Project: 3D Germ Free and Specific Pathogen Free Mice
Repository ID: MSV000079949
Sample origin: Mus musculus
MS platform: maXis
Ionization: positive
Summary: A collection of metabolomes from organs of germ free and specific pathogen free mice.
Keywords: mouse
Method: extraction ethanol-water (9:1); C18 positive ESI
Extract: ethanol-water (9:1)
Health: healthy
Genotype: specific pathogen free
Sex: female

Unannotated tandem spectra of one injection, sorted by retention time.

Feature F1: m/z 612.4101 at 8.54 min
87.0522 (122)
177.1195 (131)
196.8663 (114)
247.0933 (120)
273.1930 (113)
282.2798 (138)
283.1226 (143)
301.2078 (122)
312.2923 (113)
313.1978 (136)
331.2309 (236)
333.2444 (261)
334.2473 (176)
340.2950 (114)
371.2373 (160)
383.2041 (167)
389.2485 (160)
407.1317 (131)
447.2914 (192)
491.2437 (171)
609.3643 (205)
612.4078 (1000)

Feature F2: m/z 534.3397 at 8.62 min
115.0285 (50)
127.0417 (39)
129.0615 (41)
137.0649 (39)
143.0196 (94)
144.0229 (39)
161.1369 (43)
179.1155 (40)
194.1204 (48)
223.1205 (46)
249.1115 (41)
279.1645 (39)
303.1635 (43)
374.4488 (51)
377.4319 (46)
422.2153 (213)
423.2198 (68)
469.8235 (42)
474.1637 (58)
479.2938 (43)
530.4636 (45)
534.3386 (1000)

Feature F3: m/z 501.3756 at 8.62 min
97.1111 (95)
134.0219 (74)
139.0782 (69)
141.0566 (82)
142.9514 (83)
149.0637 (101)
151.0832 (188)
179.0374 (95)
179.0718 (128)
181.0904 (66)
185.0667 (73)
197.0867 (146)
199.1038 (82)
209.0990 (77)
209.1307 (82)
219.1772 (69)
237.1131 (68)
241.0749 (69)
285.1512 (66)
333.2417 (101)
382.2591 (70)
501.3747 (1000)

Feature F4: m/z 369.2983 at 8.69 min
95.0907 (89)
105.0754 (95)
113.1019 (89)
119.0894 (74)
172.1196 (105)
181.9546 (84)
182.1987 (73)
184.0735 (118)
193.1994 (83)
208.1230 (79)
217.1954 (79)
218.9273 (74)
253.2018 (99)
260.1266 (100)
267.2713 (74)
299.9569 (81)
311.3026 (73)
324.3244 (926)
324.3747 (87)
325.3367 (193)
333.2854 (81)
369.2970 (1000)

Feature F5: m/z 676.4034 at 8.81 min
79.0628 (141)
249.1068 (133)
260.1600 (297)
278.1726 (125)
289.1768 (121)
306.1705 (354)
307.1758 (195)
310.1395 (123)
329.1434 (141)
346.8331 (123)
349.2955 (123)
366.1526 (127)
368.2043 (121)
369.1483 (123)
422.2628 (148)
427.2527 (162)
537.4113 (193)
549.3453 (137)
616.3810 (416)
618.3979 (154)
641.9303 (146)
676.4010 (1000)

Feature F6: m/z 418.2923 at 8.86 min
86.1052 (88)
105.0753 (133)
109.0713 (144)
109.1107 (97)
137.0997 (131)
141.0922 (104)
162.1272 (113)
172.0725 (128)
172.8399 (119)
173.1353 (119)
183.0687 (101)
191.1463 (110)
206.1174 (95)
225.2035 (160)
259.1380 (135)
306.1667 (304)
307.1740 (119)
318.8599 (126)
335.2471 (104)
341.9006 (90)
373.3185 (153)
418.2908 (1000)

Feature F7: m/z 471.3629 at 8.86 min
105.0406 (102)
127.0618 (67)
133.0365 (73)
142.9442 (77)
184.0814 (97)
197.9498 (100)
219.1417 (75)
272.9553 (130)
333.2414 (56)
335.1747 (77)
341.2961 (95)
342.3050 (131)
353.2365 (62)
363.1678 (77)
389.3020 (83)
407.2437 (112)
411.2085 (55)
431.2756 (64)
450.2335 (50)
453.4532 (53)
469.3278 (72)
471.3645 (1000)

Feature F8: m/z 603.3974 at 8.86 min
111.0480 (149)
139.1283 (211)
165.1045 (151)
185.0860 (167)
193.0934 (160)
223.1411 (268)
237.0761 (162)
269.1449 (175)
291.0112 (143)
325.2112 (355)
326.2159 (189)
330.1678 (154)
331.2088 (147)
346.1923 (140)
362.1927 (186)
387.2698 (338)
409.2690 (375)
431.2502 (368)
521.3970 (239)
543.3737 (458)
544.3824 (257)
603.3961 (1000)

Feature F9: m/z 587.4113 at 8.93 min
186.1263 (124)
199.0956 (104)
207.1379 (165)
216.1422 (166)
218.1575 (166)
232.1323 (161)
234.1476 (276)
245.1415 (127)
260.1283 (158)
262.1452 (153)
278.1926 (104)
280.1549 (568)
314.2171 (137)
325.1634 (104)
421.2554 (1000)
421.3069 (119)
422.2564 (279)
513.5607 (111)
529.3203 (168)
530.3386 (303)
585.3875 (277)
587.4147 (555)

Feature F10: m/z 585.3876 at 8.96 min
167.0771 (87)
171.1171 (82)
184.0357 (97)
186.1261 (139)
243.1162 (86)
244.1432 (90)
246.1506 (98)
261.1260 (88)
267.0308 (107)
283.2678 (131)
284.2713 (95)
300.0291 (84)
325.2097 (94)
334.1932 (120)
421.2570 (1000)
422.2613 (377)
437.3219 (87)
468.3039 (90)
473.2696 (117)
526.3721 (102)
528.3326 (113)
585.3874 (250)

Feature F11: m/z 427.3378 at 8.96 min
81.0813 (147)
105.0815 (154)
120.9839 (161)
125.0290 (156)
135.1195 (125)
137.0882 (161)
154.0580 (163)
164.9387 (166)
165.0944 (135)
169.0381 (128)
171.1508 (116)
180.9745 (121)
184.0755 (142)
185.1024 (116)
188.1219 (123)
197.0979 (128)
199.0338 (125)
291.1574 (180)
312.3134 (137)
324.3277 (144)
333.0023 (130)
427.3400 (1000)

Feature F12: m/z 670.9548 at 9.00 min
65.0430 (458)
157.1024 (430)
167.1387 (410)
186.1291 (486)
215.1727 (569)
233.1748 (396)
244.1674 (535)
296.0721 (444)
301.1903 (493)
344.2054 (562)
361.2075 (1000)
388.2430 (590)
393.2971 (423)
443.3010 (486)
481.2975 (396)
490.8381 (423)
497.4130 (396)
505.3311 (743)
515.3316 (396)
602.8479 (430)
608.4310 (562)
670.9556 (812)

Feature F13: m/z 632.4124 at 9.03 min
233.1019 (32)
251.1105 (30)
262.1442 (53)
269.1015 (39)
390.1476 (36)
402.2574 (38)
452.3068 (31)
460.2680 (98)
463.8146 (34)
499.2960 (42)
506.3504 (36)
518.2507 (35)
520.2867 (173)
521.2925 (41)
554.3895 (31)
572.3897 (159)
573.3914 (72)
575.3593 (61)
576.3871 (70)
629.4136 (57)
630.3992 (60)
632.4121 (1000)

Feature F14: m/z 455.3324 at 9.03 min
86.1089 (115)
109.1066 (100)
149.0951 (125)
177.0067 (118)
197.0893 (107)
199.0644 (125)
199.1044 (100)
201.1310 (151)
229.2184 (102)
233.2506 (120)
243.0323 (115)
254.0308 (100)
262.9566 (102)
270.1709 (142)
274.2737 (104)
315.1614 (109)
351.8667 (98)
413.3193 (104)
418.2969 (113)
426.9889 (142)
437.1740 (98)
455.3365 (1000)

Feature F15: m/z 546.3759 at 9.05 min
111.0502 (65)
163.0804 (63)
180.8301 (60)
207.0833 (61)
216.1420 (66)
225.0786 (77)
258.1441 (67)
265.1210 (68)
268.1786 (65)
322.1267 (90)
322.1635 (62)
369.1977 (60)
377.1943 (95)
429.7170 (63)
432.2394 (65)
434.2527 (334)
435.2540 (106)
437.2125 (94)
489.3135 (63)
543.2965 (109)
544.3674 (99)
546.3751 (1000)

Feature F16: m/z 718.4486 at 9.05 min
129.0616 (54)
184.0821 (80)
184.1112 (51)
289.1617 (51)
335.1693 (77)
352.1776 (80)
357.1705 (52)
363.2899 (69)
377.2737 (56)
434.1706 (59)
434.2120 (50)
445.3165 (53)
527.1450 (50)
541.1014 (50)
546.3051 (180)
547.3036 (116)
592.3909 (49)
658.4291 (195)
659.4308 (88)
715.4480 (72)
716.4445 (102)
718.4489 (1000)

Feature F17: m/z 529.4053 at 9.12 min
85.0407 (90)
93.0280 (125)
143.0750 (90)
165.0690 (133)
205.1568 (125)
221.0467 (125)
238.1455 (109)
249.1220 (100)
256.0657 (104)
293.1685 (133)
293.2059 (102)
303.2360 (92)
312.3763 (104)
325.1663 (111)
389.1530 (113)
391.3049 (104)
448.2491 (109)
469.3149 (94)
490.3141 (115)
504.3530 (92)
527.3598 (98)
529.4053 (1000)

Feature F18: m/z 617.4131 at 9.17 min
140.9692 (142)
169.0199 (146)
184.0769 (174)
205.0943 (172)
207.1947 (149)
213.1540 (170)
267.1268 (214)
279.0481 (153)
293.1765 (183)
311.1935 (234)
331.0462 (138)
333.2234 (153)
334.1259 (178)
361.3146 (136)
417.2737 (297)
446.2642 (155)
447.2547 (138)
505.2884 (537)
554.4053 (166)
557.3888 (208)
586.9793 (149)
617.4089 (1000)

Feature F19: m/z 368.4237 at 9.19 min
87.0150 (90)
109.1066 (75)
136.1240 (94)
166.1666 (128)
173.0098 (81)
181.0653 (92)
183.0096 (111)
183.1885 (77)
184.1758 (119)
205.1938 (98)
230.1524 (89)
243.1377 (87)
248.2067 (73)
268.2646 (89)
315.2779 (102)
323.1229 (102)
324.3252 (228)
325.3241 (169)
332.6974 (75)
335.2912 (75)
350.3247 (126)
368.4224 (1000)

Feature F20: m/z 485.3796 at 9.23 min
71.0955 (62)
83.0963 (82)
92.0643 (70)
97.1052 (56)
107.0908 (58)
125.1022 (83)
130.0637 (56)
146.1056 (71)
167.1438 (63)
188.0263 (67)
199.0280 (85)
217.1542 (62)
219.1035 (63)
243.0881 (62)
243.1842 (56)
264.0408 (83)
293.1413 (74)
349.0164 (70)
427.3095 (77)
483.3801 (67)
483.5066 (69)
485.3799 (1000)

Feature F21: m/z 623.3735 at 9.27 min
135.1263 (188)
149.1049 (205)
184.0803 (191)
217.1249 (194)
217.1513 (199)
224.1965 (197)
238.0845 (205)
239.0938 (374)
251.1844 (191)
308.1498 (250)
322.1589 (185)
338.3447 (301)
339.1462 (183)
391.2538 (188)
421.2585 (303)
451.2211 (242)
562.3722 (259)
580.4238 (185)
603.3751 (185)
621.3599 (646)
621.4139 (202)
623.3748 (1000)

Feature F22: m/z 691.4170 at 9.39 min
107.0588 (72)
133.0938 (89)
161.1366 (89)
175.1354 (75)
177.1290 (86)
184.0744 (74)
221.1265 (123)
261.3152 (90)
314.2762 (72)
389.2648 (107)
406.2293 (78)
425.2860 (74)
429.2820 (93)
439.3379 (79)
447.2996 (122)
581.3003 (89)
633.3875 (79)
688.4546 (98)
688.4656 (105)
689.4426 (103)
689.6655 (85)
691.4180 (1000)

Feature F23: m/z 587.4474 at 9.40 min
119.0870 (88)
168.0753 (95)
173.1170 (100)
177.1336 (100)
184.8832 (91)
195.0991 (105)
207.0659 (103)
209.0845 (95)
221.1058 (90)
238.1115 (91)
239.1158 (93)
245.1098 (90)
262.1063 (100)
281.2138 (102)
291.2961 (154)
300.7970 (88)
417.0822 (91)
418.2188 (88)
423.2008 (95)
532.4060 (117)
585.6506 (105)
587.4488 (1000)

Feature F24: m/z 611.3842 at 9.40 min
157.1322 (631)
162.9990 (518)
183.1440 (561)
200.1241 (1000)
211.1157 (737)
242.2767 (509)
247.1180 (473)
277.1783 (570)
294.1365 (473)
326.1491 (710)
341.2025 (579)
359.3033 (518)
369.7856 (640)
382.2742 (553)
419.3057 (518)
540.3381 (781)
554.3971 (824)
564.4534 (535)
586.4237 (666)
597.4423 (526)
608.4271 (596)
609.3545 (649)

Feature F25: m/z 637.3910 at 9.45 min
125.0244 (122)
145.1652 (109)
180.9261 (109)
211.0984 (1000)
212.0994 (173)
223.1470 (111)
229.1017 (117)
251.0963 (143)
252.1019 (138)
254.1177 (112)
270.1091 (114)
271.1164 (202)
293.1646 (129)
342.1836 (109)
343.2507 (119)
483.8080 (104)
522.2973 (117)
555.3286 (107)
577.3893 (155)
635.3700 (459)
635.4439 (143)
637.3860 (775)

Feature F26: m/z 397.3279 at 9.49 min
81.0740 (147)
95.0401 (135)
95.0944 (135)
111.0878 (127)
117.9941 (118)
123.1225 (118)
135.1170 (114)
145.1029 (110)
151.1090 (125)
159.1143 (139)
161.9955 (102)
210.0858 (108)
221.0762 (137)
225.2362 (110)
234.0952 (95)
253.0970 (112)
291.2621 (104)
343.2212 (122)
345.1536 (139)
378.3519 (114)
393.9554 (120)
397.3282 (1000)

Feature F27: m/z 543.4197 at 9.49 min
86.1033 (80)
111.1255 (90)
122.8712 (86)
126.0309 (77)
127.0460 (88)
137.1439 (80)
153.0479 (79)
156.0703 (110)
174.0807 (80)
185.0859 (118)
197.0864 (79)
210.0829 (83)
212.1248 (110)
240.1156 (159)
244.0931 (81)
289.2099 (80)
312.3059 (87)
428.1808 (91)
494.3584 (94)
534.5316 (80)
541.5400 (79)
543.4227 (1000)

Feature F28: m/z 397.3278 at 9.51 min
91.0601 (87)
119.0849 (95)
141.0092 (90)
147.1163 (93)
151.1530 (64)
156.9827 (100)
184.0759 (69)
187.0299 (77)
197.1423 (103)
217.1160 (84)
221.2270 (97)
233.0624 (102)
237.2291 (103)
238.0994 (69)
241.1055 (85)
256.1229 (113)
296.2935 (66)
335.8190 (77)
355.2230 (110)
362.3353 (66)
395.1914 (77)
397.3279 (1000)

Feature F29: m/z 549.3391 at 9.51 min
95.0944 (130)
134.0747 (116)
139.0822 (104)
151.1290 (99)
167.0713 (268)
168.0418 (98)
183.0685 (434)
185.0863 (411)
189.0579 (141)
189.1290 (101)
228.1032 (107)
265.0687 (199)
283.1545 (171)
294.1494 (96)
305.1739 (98)
377.1939 (228)
437.2168 (471)
438.2149 (133)
439.2262 (112)
489.3139 (171)
491.3337 (170)
549.3370 (1000)

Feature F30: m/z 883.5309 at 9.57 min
86.1052 (109)
87.0502 (109)
133.1120 (119)
176.0716 (122)
184.0745 (296)
301.2762 (104)
432.2376 (133)
501.2948 (109)
508.4052 (109)
549.3502 (108)
551.3473 (159)
552.4277 (104)
592.3076 (117)
601.3693 (126)
637.4759 (124)
699.4615 (111)
727.4756 (99)
807.8570 (120)
821.4852 (102)
879.5436 (119)
880.5640 (109)
883.5245 (1000)

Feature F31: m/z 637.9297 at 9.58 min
87.0528 (795)
101.0784 (300)
175.1401 (315)
187.0978 (278)
200.1263 (274)
203.1321 (392)
211.0978 (829)
229.1357 (297)
254.1099 (274)
258.1682 (373)
261.1684 (281)
271.1144 (407)
287.6906 (327)
298.1344 (335)
361.3028 (369)
475.2803 (335)
523.2628 (278)
634.4061 (715)
635.3809 (346)
635.4129 (304)
635.4263 (441)
636.4026 (1000)

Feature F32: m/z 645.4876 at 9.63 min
117.0956 (142)
133.0903 (122)
133.1076 (150)
179.1164 (212)
182.0966 (130)
195.1159 (124)
196.0833 (146)
207.0775 (124)
241.1132 (198)
249.0748 (355)
258.0737 (126)
264.1605 (152)
267.0877 (230)
268.0977 (126)
275.0876 (148)
285.0988 (122)
286.0951 (122)
390.2676 (134)
505.0276 (124)
608.3366 (132)
643.4256 (124)
645.4923 (1000)

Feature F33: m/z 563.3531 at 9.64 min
151.0834 (162)
169.0875 (216)
179.0726 (474)
197.0844 (344)
199.0983 (374)
212.1396 (165)
213.1222 (209)
280.1818 (167)
299.3065 (300)
310.3099 (219)
311.3095 (167)
329.2033 (167)
391.2084 (334)
391.2620 (184)
501.2468 (177)
503.3347 (459)
504.3330 (204)
504.3664 (243)
505.3468 (253)
537.3579 (179)
561.3199 (374)
563.3571 (1000)

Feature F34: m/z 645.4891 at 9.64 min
88.0826 (93)
115.0805 (107)
133.0710 (105)
193.2187 (99)
216.0982 (91)
223.0986 (90)
249.0734 (163)
267.0866 (144)
284.8157 (91)
285.0967 (98)
319.1513 (91)
359.1859 (88)
369.1824 (91)
393.3123 (91)
461.3312 (146)
470.3106 (96)
525.3484 (96)
533.3127 (121)
541.1662 (139)
598.2061 (101)
642.4935 (122)
645.4895 (1000)

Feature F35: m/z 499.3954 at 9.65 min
109.1046 (117)
115.0805 (155)
119.0937 (101)
128.9712 (110)
138.0557 (110)
162.9154 (142)
172.0674 (115)
173.1172 (124)
209.1135 (112)
215.1408 (112)
224.0984 (164)
239.0853 (126)
249.2258 (117)
313.2731 (135)
347.7922 (101)
397.2354 (160)
407.8380 (128)
431.2224 (126)
440.4016 (151)
450.2086 (108)
481.3593 (119)
499.3969 (1000)

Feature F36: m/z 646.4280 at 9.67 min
216.0996 (86)
223.0986 (124)
234.1490 (208)
241.1035 (160)
262.1461 (75)
280.1588 (155)
283.1263 (165)
306.1787 (86)
399.2408 (59)
456.3134 (69)
474.2842 (199)
477.2484 (74)
532.2925 (59)
534.3268 (59)
535.2993 (84)
586.4036 (133)
587.4060 (66)
589.3644 (72)
590.3955 (71)
644.4057 (211)
644.4875 (64)
646.4291 (1000)

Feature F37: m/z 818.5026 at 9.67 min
108.0566 (101)
113.0659 (76)
131.0563 (87)
133.0710 (73)
184.0770 (990)
185.0817 (84)
266.1091 (77)
309.1493 (75)
330.1681 (73)
350.2074 (84)
392.2062 (72)
432.2219 (75)
464.4018 (78)
507.3713 (87)
590.3992 (94)
639.5101 (84)
757.2566 (77)
758.4952 (147)
759.4759 (104)
816.4682 (158)
816.5674 (79)
818.5025 (1000)

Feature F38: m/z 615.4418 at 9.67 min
87.0559 (156)
97.0739 (167)
121.1064 (137)
133.0916 (109)
141.0613 (109)
163.0779 (122)
193.0529 (163)
243.2526 (133)
295.1871 (133)
325.2957 (148)
327.2921 (124)
329.2369 (122)
468.3383 (124)
471.3286 (122)
495.8984 (156)
560.3873 (135)
571.9263 (131)
572.0405 (111)
573.3534 (137)
583.2148 (135)
613.3300 (156)
615.4456 (1000)

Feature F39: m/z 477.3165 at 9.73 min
127.0840 (77)
153.0609 (267)
155.0609 (69)
171.0714 (157)
193.0498 (109)
207.1773 (75)
236.1317 (88)
243.1956 (93)
267.0497 (72)
305.1736 (77)
305.1979 (78)
306.1780 (69)
311.2929 (125)
363.1754 (72)
365.1945 (236)
366.1929 (74)
386.3421 (69)
395.3136 (69)
419.3094 (105)
453.3892 (83)
475.3382 (81)
477.3175 (1000)

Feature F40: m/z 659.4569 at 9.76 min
220.1490 (108)
223.1547 (168)
246.1532 (137)
251.1407 (191)
269.1602 (112)
295.1612 (116)
417.1995 (112)
466.3335 (154)
487.3136 (188)
495.2608 (196)
577.4494 (254)
578.4595 (171)
578.4685 (137)
598.4009 (151)
599.4380 (216)
600.4380 (156)
602.4078 (140)
616.2695 (114)
656.3702 (217)
657.3743 (129)
657.5086 (146)
659.4594 (1000)

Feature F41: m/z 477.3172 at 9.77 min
71.8835 (88)
81.0776 (73)
125.0643 (83)
140.0736 (67)
140.9218 (68)
153.0584 (247)
154.0602 (100)
171.0595 (126)
179.1790 (77)
236.1292 (70)
284.1413 (74)
293.0764 (72)
305.1807 (96)
306.1781 (70)
312.3093 (68)
355.6800 (71)
365.1924 (278)
366.1975 (94)
429.3496 (63)
475.3107 (64)
475.4104 (64)
477.3166 (1000)

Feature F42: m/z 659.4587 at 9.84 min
124.0982 (89)
203.1306 (58)
223.1439 (80)
265.1758 (75)
269.1516 (83)
353.2081 (75)
354.2120 (57)
360.2837 (75)
417.2780 (60)
443.3190 (55)
465.3327 (75)
487.3177 (59)
495.2653 (117)
547.3318 (259)
548.3381 (58)
551.3262 (104)
577.4529 (137)
599.4415 (199)
600.4421 (91)
601.4438 (59)
607.3915 (60)
659.4587 (1000)

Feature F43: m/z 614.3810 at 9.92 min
54.0088 (494)
149.0248 (601)
150.0326 (725)
203.9996 (388)
235.0240 (517)
262.0389 (410)
291.0875 (730)
316.1234 (494)
337.0223 (624)
347.0047 (382)
372.6872 (382)
406.9912 (455)
432.1473 (405)
457.1132 (1000)
458.1128 (843)
459.1135 (483)
569.2466 (624)
570.2409 (427)
571.2379 (730)
572.2372 (455)
595.4523 (416)
612.4128 (494)

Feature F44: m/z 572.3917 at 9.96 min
174.1295 (86)
193.1205 (119)
202.1264 (152)
212.1050 (80)
220.1525 (83)
241.7360 (88)
248.1276 (219)
249.1328 (95)
266.1405 (318)
288.1145 (92)
317.1678 (82)
400.2440 (283)
401.2468 (138)
457.3099 (81)
458.3036 (104)
460.2700 (152)
462.2682 (125)
512.3696 (229)
513.3759 (145)
569.4282 (130)
570.4344 (121)
572.3909 (1000)

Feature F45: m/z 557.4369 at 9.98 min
87.0522 (89)
115.0827 (80)
123.0491 (93)
149.0650 (222)
151.1166 (78)
163.1145 (99)
166.1039 (78)
187.1199 (97)
225.0010 (108)
255.1667 (76)
334.1156 (84)
386.2240 (103)
413.2552 (86)
414.2742 (87)
446.2520 (115)
447.2510 (95)
498.2828 (80)
498.3531 (206)
500.3904 (99)
515.3137 (107)
527.1816 (78)
557.4380 (1000)

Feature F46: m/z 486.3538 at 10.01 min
86.1071 (171)
147.0537 (145)
155.1279 (207)
163.0827 (117)
169.1671 (129)
192.0515 (152)
209.1506 (121)
210.2242 (117)
223.1024 (131)
233.1049 (119)
242.1839 (126)
252.8125 (141)
259.1156 (126)
312.2954 (164)
374.2279 (714)
375.2326 (121)
376.2392 (155)
377.1900 (148)
377.7444 (138)
442.7193 (148)
484.3700 (162)
486.3517 (1000)

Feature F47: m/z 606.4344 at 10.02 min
149.0997 (97)
207.1058 (82)
217.1253 (257)
235.1350 (327)
258.1502 (448)
259.1527 (255)
276.1599 (1000)
277.1664 (174)
304.1533 (78)
305.1542 (75)
322.1638 (477)
323.1679 (168)
336.1792 (413)
337.1848 (131)
364.1780 (85)
382.1894 (156)
434.2884 (380)
435.2900 (184)
448.3063 (90)
494.3054 (109)
603.4024 (89)
606.4384 (325)

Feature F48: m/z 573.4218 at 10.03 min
147.1187 (122)
176.9457 (69)
177.0921 (291)
193.1215 (194)
237.1586 (71)
247.1067 (132)
248.0918 (158)
253.1285 (85)
296.1949 (85)
322.2905 (77)
331.2361 (74)
349.1707 (131)
359.2290 (97)
360.2326 (81)
371.2202 (77)
399.3067 (97)
400.2493 (91)
427.2933 (108)
431.3330 (103)
461.2953 (122)
462.3029 (110)
573.4185 (1000)

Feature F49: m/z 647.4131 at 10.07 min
157.1250 (279)
234.9114 (158)
235.1328 (267)
263.1356 (205)
281.1414 (294)
282.1437 (397)
284.8090 (180)
299.1793 (148)
302.2264 (148)
340.1609 (173)
390.2090 (158)
411.1162 (178)
426.2094 (200)
443.2093 (161)
475.2672 (262)
479.4158 (165)
507.4520 (165)
536.2711 (161)
538.3380 (240)
588.4126 (180)
645.4958 (521)
647.4180 (1000)

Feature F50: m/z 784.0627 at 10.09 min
117.1000 (581)
124.0924 (1000)
175.1398 (183)
186.1251 (269)
187.1281 (173)
215.1451 (244)
233.1755 (236)
244.1630 (307)
273.1874 (168)
291.2143 (279)
331.2671 (161)
353.2331 (163)
371.2477 (226)
427.2483 (163)
435.3104 (173)
663.4565 (895)
664.4503 (334)
665.4517 (292)
679.4880 (186)
698.4399 (216)
780.5250 (188)
784.0607 (178)

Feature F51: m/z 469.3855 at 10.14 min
91.0697 (84)
109.1076 (53)
138.0604 (51)
141.1015 (67)
147.1214 (52)
162.9129 (61)
184.9024 (56)
185.8956 (53)
219.1479 (80)
229.0081 (49)
235.2131 (59)
242.2802 (55)
285.1848 (63)
299.9500 (80)
304.6676 (51)
311.1237 (58)
333.3180 (73)
383.2509 (71)
444.3232 (71)
467.3667 (52)
467.5386 (81)
469.3863 (1000)

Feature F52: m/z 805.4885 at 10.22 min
131.0412 (118)
163.1133 (126)
311.1085 (104)
323.1972 (94)
415.1743 (1000)
416.1799 (310)
471.2375 (895)
471.3131 (85)
472.2414 (266)
527.2990 (717)
528.3008 (137)
529.3262 (89)
563.2268 (265)
564.2367 (112)
581.2360 (206)
619.2908 (164)
621.2943 (93)
637.3059 (144)
638.3022 (86)
675.3541 (120)
676.3575 (112)
731.4152 (187)

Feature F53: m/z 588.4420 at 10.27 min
121.0719 (437)
139.0797 (226)
139.1038 (181)
149.0660 (240)
165.9073 (147)
188.1543 (140)
195.0669 (264)
211.0634 (143)
213.0783 (1000)
231.1182 (164)
237.1465 (313)
281.1837 (161)
309.2607 (159)
384.2861 (159)
405.2202 (152)
416.2584 (185)
421.2674 (157)
441.3191 (147)
479.2599 (753)
509.0242 (147)
531.3763 (209)
566.3818 (171)

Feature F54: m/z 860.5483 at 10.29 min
89.0683 (88)
140.0738 (90)
203.1320 (83)
233.1810 (81)
234.1016 (94)
310.8080 (86)
319.2116 (83)
333.1255 (95)
335.7793 (88)
378.2239 (107)
390.2834 (93)
415.1732 (109)
421.2213 (83)
471.2339 (97)
527.3069 (86)
581.2582 (107)
583.3713 (83)
693.0844 (83)
749.4321 (102)
800.5124 (163)
856.5731 (114)
860.5465 (1000)

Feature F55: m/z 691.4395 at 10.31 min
117.9685 (74)
205.0896 (92)
234.1475 (105)
249.1161 (78)
251.0970 (188)
269.1014 (95)
288.1568 (72)
294.1534 (76)
516.3330 (89)
520.3307 (68)
576.3524 (105)
580.3519 (112)
628.4525 (113)
631.4213 (104)
632.2535 (73)
632.4417 (112)
633.4547 (76)
687.4792 (77)
688.4756 (1000)
688.5696 (72)
689.4797 (646)
691.4443 (462)

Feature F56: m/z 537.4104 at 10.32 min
132.0938 (118)
138.9096 (159)
227.1980 (106)
245.8608 (101)
255.1593 (346)
255.2112 (113)
256.1584 (104)
274.7914 (111)
282.2812 (302)
283.2770 (124)
284.2894 (99)
299.3102 (168)
300.3461 (104)
312.2960 (101)
318.7996 (102)
363.7882 (178)
372.1678 (101)
426.7883 (124)
492.2006 (122)
492.3902 (113)
535.4039 (104)
537.4101 (1000)

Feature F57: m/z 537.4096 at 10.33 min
109.1045 (124)
161.1315 (94)
163.0828 (104)
197.1172 (122)
207.1031 (94)
213.1104 (91)
253.0402 (104)
255.1513 (131)
257.2599 (91)
262.2480 (98)
273.2115 (96)
282.2802 (314)
317.1655 (103)
322.9084 (99)
363.1797 (121)
370.9333 (93)
381.8003 (187)
394.0543 (106)
449.2091 (93)
453.8046 (101)
535.3102 (202)
537.4109 (1000)

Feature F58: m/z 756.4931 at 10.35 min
87.0520 (224)
175.1341 (131)
185.1428 (124)
186.1313 (152)
189.0635 (124)
200.1218 (222)
203.1274 (422)
229.1673 (172)
237.0762 (124)
258.1614 (237)
272.1776 (122)
287.1861 (187)
341.2010 (226)
384.2045 (124)
396.1445 (131)
408.2402 (131)
418.7850 (146)
508.3340 (143)
533.3239 (180)
740.7559 (126)
754.5362 (326)
756.4933 (1000)

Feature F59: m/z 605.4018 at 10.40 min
97.0740 (103)
189.0554 (92)
207.0662 (114)
225.0776 (161)
227.0816 (90)
290.1441 (90)
333.2055 (85)
378.1895 (207)
463.4086 (89)
485.3972 (91)
490.3103 (101)
491.3154 (105)
493.2737 (231)
494.2827 (104)
495.2896 (107)
545.3757 (103)
547.3907 (90)
548.3995 (116)
602.4416 (321)
603.4337 (438)
603.4942 (173)
605.4029 (1000)

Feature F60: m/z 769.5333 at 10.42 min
101.0660 (152)
150.1042 (136)
184.0751 (500)
184.7834 (136)
288.1836 (168)
311.3095 (138)
312.2186 (130)
314.1498 (126)
334.1635 (168)
343.1481 (123)
361.2348 (132)
372.2711 (128)
406.7789 (123)
421.2611 (474)
422.2502 (126)
430.3002 (130)
477.3274 (188)
602.4515 (251)
605.4001 (164)
713.4692 (198)
767.5284 (144)
769.5310 (1000)
